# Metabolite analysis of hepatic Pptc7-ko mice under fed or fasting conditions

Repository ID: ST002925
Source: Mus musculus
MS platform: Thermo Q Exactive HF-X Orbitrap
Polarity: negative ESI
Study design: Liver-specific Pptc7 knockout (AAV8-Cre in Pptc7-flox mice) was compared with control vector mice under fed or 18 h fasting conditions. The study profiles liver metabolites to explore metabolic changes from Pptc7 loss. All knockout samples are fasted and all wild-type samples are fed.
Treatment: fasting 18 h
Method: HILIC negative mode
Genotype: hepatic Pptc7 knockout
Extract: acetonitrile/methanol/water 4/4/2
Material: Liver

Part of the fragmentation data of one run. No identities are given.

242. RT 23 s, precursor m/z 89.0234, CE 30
60.9919|1%, 71.0127|2%, 87.0076|2%, 89.0233|100%

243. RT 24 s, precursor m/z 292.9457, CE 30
232.9244|16%, 274.8808|100%

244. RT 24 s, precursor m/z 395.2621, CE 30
255.2327|2%, 395.2621|100%

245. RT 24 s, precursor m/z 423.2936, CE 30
80.9641|1%, 283.2638|1%, 423.2930|100%

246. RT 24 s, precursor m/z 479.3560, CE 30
478.6776|1%, 479.3203|11%, 479.3559|100%

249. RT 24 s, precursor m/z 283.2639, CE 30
282.9567|1%, 283.1106|4%, 283.2641|100%

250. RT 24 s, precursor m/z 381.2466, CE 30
381.2124|8%, 381.2466|100%

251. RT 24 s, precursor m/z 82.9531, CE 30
66.9581|4%, 82.9531|100%

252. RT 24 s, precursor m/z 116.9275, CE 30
99.9247|10%, 116.9275|100%

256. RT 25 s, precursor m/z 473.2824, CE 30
457.2490|1%, 473.2826|100%

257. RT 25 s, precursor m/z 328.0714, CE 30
80.9642|8%, 188.1109|100%, 328.0716|17%

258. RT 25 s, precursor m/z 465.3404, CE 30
79.9561|1%, 96.9591|6%, 221.0849|17%, 222.0883|11%, 242.1759|2%, 243.1794|3%, 465.3403|100%

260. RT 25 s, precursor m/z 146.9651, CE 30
61.9872|100%, 146.9651|2%

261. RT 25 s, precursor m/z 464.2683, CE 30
79.9562|2%, 96.9591|5%, 221.0848|100%, 242.1758|16%

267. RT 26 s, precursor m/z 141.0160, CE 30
59.0127|100%, 141.0199|13%

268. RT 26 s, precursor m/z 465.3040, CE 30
96.9591|21%, 465.3042|100%

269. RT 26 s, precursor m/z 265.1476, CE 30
96.9591|16%, 265.1478|100%

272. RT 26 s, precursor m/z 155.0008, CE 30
59.0127|100%

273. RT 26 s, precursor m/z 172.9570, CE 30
154.9465|100%, 172.9571|14%

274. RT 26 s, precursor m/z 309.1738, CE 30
96.9590|5%, 309.1739|100%

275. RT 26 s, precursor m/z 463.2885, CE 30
96.9590|86%, 463.2890|100%

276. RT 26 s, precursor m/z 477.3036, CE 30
96.9590|18%, 98.9549|1%, 394.8478|1%, 395.2625|1%, 477.3046|100%

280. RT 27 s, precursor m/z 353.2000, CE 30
96.9590|4%, 353.1996|100%

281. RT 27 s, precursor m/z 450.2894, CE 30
96.9591|13%, 450.2891|100%

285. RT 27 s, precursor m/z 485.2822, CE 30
79.9561|1%, 96.9590|1%, 124.0063|53%, 125.0053|1%, 125.0098|4%, 126.0022|2%, 485.2811|100%

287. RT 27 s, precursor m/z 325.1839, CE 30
183.0104|1%, 325.1840|100%

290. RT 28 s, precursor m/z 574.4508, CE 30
336.2216|1%, 350.2367|1%, 574.4512|100%

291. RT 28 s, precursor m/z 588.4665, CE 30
336.2213|18%, 350.2366|11%, 364.2523|1%, 588.4673|100%

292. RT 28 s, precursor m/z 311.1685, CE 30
183.0105|1%, 274.8806|2%, 292.8916|1%, 311.1684|100%

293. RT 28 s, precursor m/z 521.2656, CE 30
220.0975|1%, 458.2700|1%, 475.2716|2%, 521.2654|100%

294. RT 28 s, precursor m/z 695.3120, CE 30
59.0127|100%, 78.9579|2%, 653.3004|3%, 695.3118|43%

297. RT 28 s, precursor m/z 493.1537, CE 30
96.9590|11%, 210.9733|1%, 359.0805|4%, 493.1537|100%

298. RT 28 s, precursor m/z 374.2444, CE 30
373.7763|1%, 374.2446|100%

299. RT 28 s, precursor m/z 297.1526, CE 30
183.0103|1%, 189.1144|1%, 281.0162|1%, 297.1527|100%

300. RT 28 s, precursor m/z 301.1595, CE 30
217.0714|1%, 286.1361|4%, 301.1597|100%

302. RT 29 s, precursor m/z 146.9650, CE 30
61.9556|2%, 61.9872|100%

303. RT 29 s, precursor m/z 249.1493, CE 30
205.1591|5%, 249.1493|100%

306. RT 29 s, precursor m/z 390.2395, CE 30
389.7417|1%, 390.2397|100%

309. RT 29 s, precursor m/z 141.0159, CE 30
59.0127|100%, 141.0198|10%

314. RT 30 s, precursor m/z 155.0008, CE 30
58.9834|2%, 59.0127|100%, 136.9358|5%
